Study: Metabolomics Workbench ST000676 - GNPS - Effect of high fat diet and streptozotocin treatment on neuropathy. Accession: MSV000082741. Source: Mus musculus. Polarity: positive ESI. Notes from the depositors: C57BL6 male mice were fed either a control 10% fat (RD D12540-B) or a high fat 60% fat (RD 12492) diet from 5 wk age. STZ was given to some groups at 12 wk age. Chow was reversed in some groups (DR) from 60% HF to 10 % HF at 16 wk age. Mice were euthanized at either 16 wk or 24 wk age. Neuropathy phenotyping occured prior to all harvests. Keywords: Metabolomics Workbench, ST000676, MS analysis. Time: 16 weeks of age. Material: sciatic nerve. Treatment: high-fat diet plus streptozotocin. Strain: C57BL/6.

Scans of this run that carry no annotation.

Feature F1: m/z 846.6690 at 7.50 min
788.615,100 | 661.611,56 | 184.073,10

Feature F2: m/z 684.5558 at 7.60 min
684.566,100 | 667.468,69 | 339.285,68 | 649.531,43 | 667.538,24 | 667.510,17 | 611.390,16 | 385.270,14 | 666.464,10 | 429.096,9 | 555.352,8 | 610.399,8 | 341.025,8 | 385.284,8 | 311.233,7 | 227.179,7 | 439.342,6 | 411.311,5 | 610.422,5 | 551.333,5 | 663.440,4 | 495.257,4

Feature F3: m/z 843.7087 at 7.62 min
664.623,100 | 826.674,71 | 646.609,48 | 808.669,15 | 628.600,13 | 658.574,12 | 184.073,12 | 785.681,11 | 808.639,7 | 783.542,4

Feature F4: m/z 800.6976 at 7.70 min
782.648,100 | 620.595,50 | 602.585,34 | 638.606,21 | 264.268,13 | 184.073,12 | 590.584,6 | 604.600,4

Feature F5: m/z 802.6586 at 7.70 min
605.550,100 | 784.655,83 | 640.619,54 | 341.305,47 | 339.288,46 | 622.607,43 | 623.560,42 | 184.073,24 | 604.593,21 | 759.525,11 | 621.598,8 | 603.591,7 | 264.269,5 | 313.275,4 | 639.611,4 | 265.273,4 | 592.592,4

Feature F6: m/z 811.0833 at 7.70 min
648.628,100 | 630.617,80 | 649.627,5 | 284.294,5 | 792.667,5

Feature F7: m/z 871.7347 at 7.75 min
813.685,100 | 871.722,56 | 686.616,25 | 184.073,13 | 808.665,10 | 788.614,5

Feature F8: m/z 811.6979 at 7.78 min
793.677,100 | 631.621,63 | 184.073,47 | 649.632,45 | 264.268,15 | 613.610,11 | 630.618,11 | 265.271,9 | 648.628,8

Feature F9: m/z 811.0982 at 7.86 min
792.671,100 | 630.618,50 | 264.269,32 | 612.606,16 | 793.674,15 | 648.628,8 | 631.617,6

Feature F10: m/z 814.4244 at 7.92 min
184.073,100 | 185.076,25 | 796.679,19 | 812.086,6 | 795.674,5 | 124.999,4

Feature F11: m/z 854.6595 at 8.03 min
854.668,100 | 692.656,35 | 674.643,20 | 184.073,5 | 795.542,5 | 819.689,2 | 836.699,2 | 795.583,2 | 656.640,2

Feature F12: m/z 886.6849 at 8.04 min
828.651,100 | 701.641,27 | 184.073,12 | 842.650,5

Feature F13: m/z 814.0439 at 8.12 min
651.647,100 | 184.073,80 | 633.637,64 | 650.644,18 | 632.632,12 | 795.676,9

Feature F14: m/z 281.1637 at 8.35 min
151.028,100 | 150.027,77 | 149.024,49 | 207.091,18 | 206.090,8

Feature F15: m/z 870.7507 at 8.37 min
870.746,100 | 794.687,36 | 632.634,15 | 812.698,11 | 59.063,4 | 614.623,4 | 264.268,4 | 184.073,3 | 650.641,3 | 867.975,2

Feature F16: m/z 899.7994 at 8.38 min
899.799,100 | 794.685,52 | 812.697,22 | 632.634,18 | 650.640,4 | 841.698,4 | 88.112,3 | 614.620,3 | 264.269,3 | 841.724,3

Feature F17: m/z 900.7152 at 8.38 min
842.662,100 | 795.687,29 | 813.702,15 | 812.696,12 | 794.681,11 | 184.073,7 | 633.636,7 | 632.634,5

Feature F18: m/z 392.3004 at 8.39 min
149.022,100 | 150.027,46 | 167.034,16 | 168.037,7 | 279.157,6 | 262.150,5 | 280.170,5

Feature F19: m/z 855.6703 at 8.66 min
855.668,100 | 844.678,87 | 714.645,31 | 184.073,12 | 807.587,9 | 683.594,4

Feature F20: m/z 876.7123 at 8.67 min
818.664,100 | 691.648,56 | 690.644,11 | 184.073,8 | 689.642,7 | 504.346,5 | 687.620,4

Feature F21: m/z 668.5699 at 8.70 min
650.643,100 | 395.317,46 | 369.297,21 | 577.516,20 | 563.509,14 | 549.488,11 | 397.332,10 | 632.620,9 | 383.318,9 | 282.276,8 | 312.297,8 | 409.332,7 | 300.291,6 | 311.292,5

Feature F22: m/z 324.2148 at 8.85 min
324.216,100 | 149.024,80 | 279.163,57 | 205.083,28 | 205.094,8 | 307.171,6 | 307.186,6 | 115.080,5 | 307.217,4 | 279.110,4 | 121.027,4

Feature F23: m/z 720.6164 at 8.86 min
720.607,100 | 601.516,21 | 605.547,20 | 421.332,18 | 423.347,14 | 310.312,3 | 184.070,3 | 283.283,3 | 703.583,3 | 313.275,2 | 340.290,2 | 282.278,2 | 703.607,2 | 579.537,2 | 341.302,2 | 284.280,1 | 447.344,1 | 549.497,1 | 579.517,1 | 703.510,1

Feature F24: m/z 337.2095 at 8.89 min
59.063,100 | 337.211,60 | 279.087,6

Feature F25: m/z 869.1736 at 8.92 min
184.073,100 | 844.679,41 | 867.666,40 | 866.653,28 | 845.686,25 | 809.592,23 | 825.589,17 | 869.185,17 | 866.682,15 | 685.609,13 | 684.621,13 | 689.647,11 | 683.596,10 | 809.622,9 | 852.645,9 | 663.621,8 | 858.697,8 | 688.653,8 | 844.646,8 | 543.313,7 | 185.083,7 | 663.597,7

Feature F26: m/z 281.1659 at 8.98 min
151.028,100 | 150.026,86 | 149.023,58 | 281.164,20 | 207.091,20 | 121.030,6 | 206.088,6 | 205.086,5 | 122.032,5

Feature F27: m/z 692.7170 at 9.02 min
577.518,100 | 414.269,23 | 59.063,16 | 413.272,7 | 301.144,7 | 675.496,4

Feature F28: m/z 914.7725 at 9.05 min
879.746,100 | 914.771,80 | 856.707,16 | 599.494,10 | 690.647,8 | 597.492,8 | 601.515,8 | 617.511,7 | 897.735,5

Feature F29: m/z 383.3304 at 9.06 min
383.332,100 | 301.143,20 | 366.329,8 | 135.114,4 | 301.301,3 | 157.098,2 | 119.087,2 | 301.169,2 | 81.073,2

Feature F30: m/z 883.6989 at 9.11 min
872.710,100 | 883.696,28 | 835.618,10 | 184.073,8 | 711.625,5 | 873.711,4

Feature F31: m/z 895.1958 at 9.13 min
835.619,100 | 711.627,75 | 895.192,49 | 836.624,29 | 689.644,24 | 712.629,17 | 146.981,10 | 690.646,5

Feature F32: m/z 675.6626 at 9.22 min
640.628,100 | 360.352,20 | 675.665,13

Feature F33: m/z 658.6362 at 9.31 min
640.629,100 | 658.646,45 | 360.352,13

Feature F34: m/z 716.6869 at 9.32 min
716.695,100 | 601.521,21 | 59.063,14 | 641.630,4 | 575.506,3 | 339.285,3 | 699.505,3 | 575.539,2 | 339.304,2 | 378.280,2

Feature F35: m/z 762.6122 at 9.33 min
465.391,100 | 491.409,71 | 573.483,58 | 575.501,55 | 463.377,53 | 601.518,48 | 489.394,32 | 547.471,24 | 184.073,20 | 745.638,20 | 517.424,14 | 680.619,12 | 545.456,10 | 519.440,9 | 467.409,7 | 629.546,6 | 493.425,6 | 263.235,4

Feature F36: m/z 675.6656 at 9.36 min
640.629,100 | 360.353,15 | 675.660,12

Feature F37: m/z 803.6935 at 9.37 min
413.266,100 | 662.620,68 | 688.626,54 | 59.063,21 | 184.072,17 | 575.497,12 | 576.503,7 | 743.607,6 | 801.111,6 | 473.350,5 | 661.630,5 | 529.392,5 | 786.602,4 | 786.677,4 | 761.624,4

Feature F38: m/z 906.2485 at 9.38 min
906.258,100 | 429.085,12 | 355.072,7 | 341.017,4 | 283.266,3 | 870.777,2 | 847.682,2 | 281.048,2 | 895.679,2 | 221.084,2 | 503.118,2 | 894.662,2 | 309.279,2 | 870.746,2 | 504.344,1 | 889.201,1 | 632.493,1 | 871.779,1 | 848.723,1 | 872.736,1 | 369.117,1 | 602.515,1

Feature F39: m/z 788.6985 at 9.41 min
491.410,100 | 599.502,56 | 184.073,51 | 601.518,40 | 771.648,40 | 489.394,40 | 573.486,33 | 517.425,31 | 493.424,25 | 571.469,15 | 603.535,14 | 547.472,11 | 545.459,7 | 519.442,6 | 753.640,5 | 543.440,5 | 786.154,4

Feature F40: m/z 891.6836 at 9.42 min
891.677,100 | 618.519,47 | 578.520,45 | 592.501,39 | 577.521,28 | 856.748,26 | 874.744,23 | 617.513,22 | 591.493,21 | 576.508,16 | 604.534,16 | 602.526,13 | 575.510,10 | 620.534,9 | 872.708,9 | 873.725,8 | 504.341,8 | 887.732,8 | 594.512,7 | 590.469,6 | 574.494,6 | 888.727,6

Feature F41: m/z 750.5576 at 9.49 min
750.553,100 | 577.519,17 | 88.112,4 | 477.395,4 | 339.289,4 | 313.274,4 | 451.378,3 | 707.504,3 | 549.485,3 | 631.557,1 | 609.519,1 | 453.403,1 | 563.500,1 | 423.346,1 | 479.412,1 | 575.498,1 | 361.268,1 | 748.146,1 | 493.422,1 | 390.274,1

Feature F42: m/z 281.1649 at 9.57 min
151.028,100 | 150.026,83 | 149.023,56 | 281.167,25 | 207.091,17 | 206.091,6 | 121.028,4

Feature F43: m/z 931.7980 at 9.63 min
873.712,100 | 931.796,78 | 844.668,13 | 872.711,7 | 184.071,7

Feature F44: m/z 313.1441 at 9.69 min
149.023,100 | 91.055,59 | 313.144,26 | 205.083,17 | 205.093,11 | 263.235,7 | 296.183,4 | 81.073,4

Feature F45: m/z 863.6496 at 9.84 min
863.658,100 | 604.538,26 | 603.535,10 | 88.113,8 | 576.510,5 | 575.506,2 | 846.736,2 | 860.949,1 | 776.537,1

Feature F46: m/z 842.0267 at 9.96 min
184.072,100 | 569.460,31 | 575.494,24 | 422.438,23 | 423.436,14 | 523.471,14 | 577.535,9 | 543.435,9 | 657.602,8 | 823.766,7 | 601.512,6 | 575.516,5 | 573.483,5 | 521.435,5 | 86.099,5 | 231.175,5

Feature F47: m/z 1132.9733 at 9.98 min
1132.977,100 | 1056.916,13 | 1074.938,4 | 630.620,2 | 630.593,1 | 648.623,1 | 427.315,1 | 1129.379,1 | 1072.900,1 | 409.301,1 | 1074.891,1

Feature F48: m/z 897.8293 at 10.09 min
880.742,100 | 600.502,77 | 599.499,59 | 598.488,52 | 602.518,52 | 597.485,39 | 601.516,39 | 862.734,20 | 261.220,9 | 894.910,7 | 626.520,7 | 263.235,7 | 337.272,6 | 574.489,6 | 262.224,5

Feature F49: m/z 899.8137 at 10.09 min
882.753,100 | 601.509,90 | 602.515,87 | 600.501,74 | 599.494,48 | 603.524,37 | 604.527,31 | 598.490,20 | 864.741,11 | 881.746,5 | 896.901,5 | 597.486,5

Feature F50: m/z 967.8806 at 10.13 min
88.113,100 | 89.115,9 | 879.755,5

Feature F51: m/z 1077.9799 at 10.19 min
1059.934,100 | 633.636,15 | 632.631,9 | 615.625,4 | 264.267,4

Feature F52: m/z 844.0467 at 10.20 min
184.073,100 | 659.601,19 | 573.487,9 | 185.079,8 | 571.465,6 | 549.482,5 | 547.470,5 | 703.662,4 | 658.560,4

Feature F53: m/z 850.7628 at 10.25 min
850.772,100 | 577.511,18 | 576.506,14 | 551.499,11 | 579.521,10 | 550.490,10 | 578.525,9 | 553.507,6 | 552.500,5 | 549.486,5 | 575.499,4 | 605.536,3 | 833.760,2 | 554.508,2 | 574.493,2 | 548.493,1 | 604.552,1 | 580.532,1 | 815.660,1 | 581.538,1 | 815.739,1 | 763.597,1

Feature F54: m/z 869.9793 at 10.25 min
184.073,100 | 852.749,58 | 599.498,31 | 573.486,17 | 572.498,17 | 684.596,17 | 601.530,13 | 597.499,9

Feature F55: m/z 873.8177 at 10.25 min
856.745,100 | 576.504,93 | 600.505,87 | 575.501,77 | 599.502,63 | 574.490,62 | 602.520,54 | 573.487,48 | 578.520,42 | 601.519,36 | 577.518,29 | 838.737,19 | 263.237,9 | 870.987,9 | 261.221,8 | 604.537,7 | 313.273,5 | 264.240,5

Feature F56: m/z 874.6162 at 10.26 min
576.506,100 | 577.510,94 | 601.511,84 | 857.752,82 | 600.507,81 | 575.499,78 | 574.492,49 | 603.527,36 | 602.523,31 | 599.504,26 | 578.523,25 | 579.527,23 | 573.488,17 | 839.741,12 | 856.748,7 | 871.985,5 | 263.236,5

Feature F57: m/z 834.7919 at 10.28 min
561.489,100 | 575.504,87 | 537.488,63 | 563.504,50 | 549.488,34 | 535.473,34 | 589.518,18 | 547.471,13 | 577.520,9 | 817.730,5

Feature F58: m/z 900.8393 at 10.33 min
601.515,100 | 603.530,73 | 883.766,61 | 600.506,34 | 602.523,34 | 605.541,18 | 599.500,16 | 604.540,16 | 627.527,10 | 865.755,9 | 184.073,7 | 577.512,7 | 626.521,6 | 578.521,6 | 579.525,6 | 576.506,5 | 897.908,5 | 575.502,5 | 598.490,5 | 339.289,4

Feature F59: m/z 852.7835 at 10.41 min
852.782,100 | 578.512,28 | 579.517,20 | 577.510,18 | 553.507,10 | 554.513,8 | 552.500,8 | 576.508,7 | 580.529,6 | 551.494,5 | 555.513,4 | 581.529,4 | 550.492,2 | 606.545,2 | 835.764,1 | 575.497,1

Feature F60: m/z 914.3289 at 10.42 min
914.329,100 | 610.874,31 | 609.867,29 | 611.879,25 | 612.883,15 | 613.892,6 | 608.862,2 | 615.535,2 | 616.538,1

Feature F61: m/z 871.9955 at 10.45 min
184.072,100 | 575.496,21 | 600.516,19 | 574.486,16 | 686.598,16 | 601.512,11 | 598.503,11 | 687.617,10 | 185.079,9 | 599.490,8 | 854.713,8 | 854.741,7 | 574.512,7 | 687.656,7 | 576.505,6 | 573.483,5 | 868.959,4

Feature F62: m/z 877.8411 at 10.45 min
578.517,100 | 577.512,94 | 603.526,88 | 604.529,78 | 579.525,71 | 580.529,54 | 576.506,51 | 602.522,45 | 860.770,28 | 575.502,14 | 605.541,11 | 606.544,9 | 601.521,9 | 842.758,5

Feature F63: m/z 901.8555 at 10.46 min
602.522,100 | 601.518,94 | 884.778,77 | 604.536,70 | 603.534,65 | 866.770,14 | 600.509,11 | 339.290,10 | 263.237,9 | 898.931,9 | 265.253,8 | 628.540,7 | 576.508,6 | 340.294,6 | 599.505,5
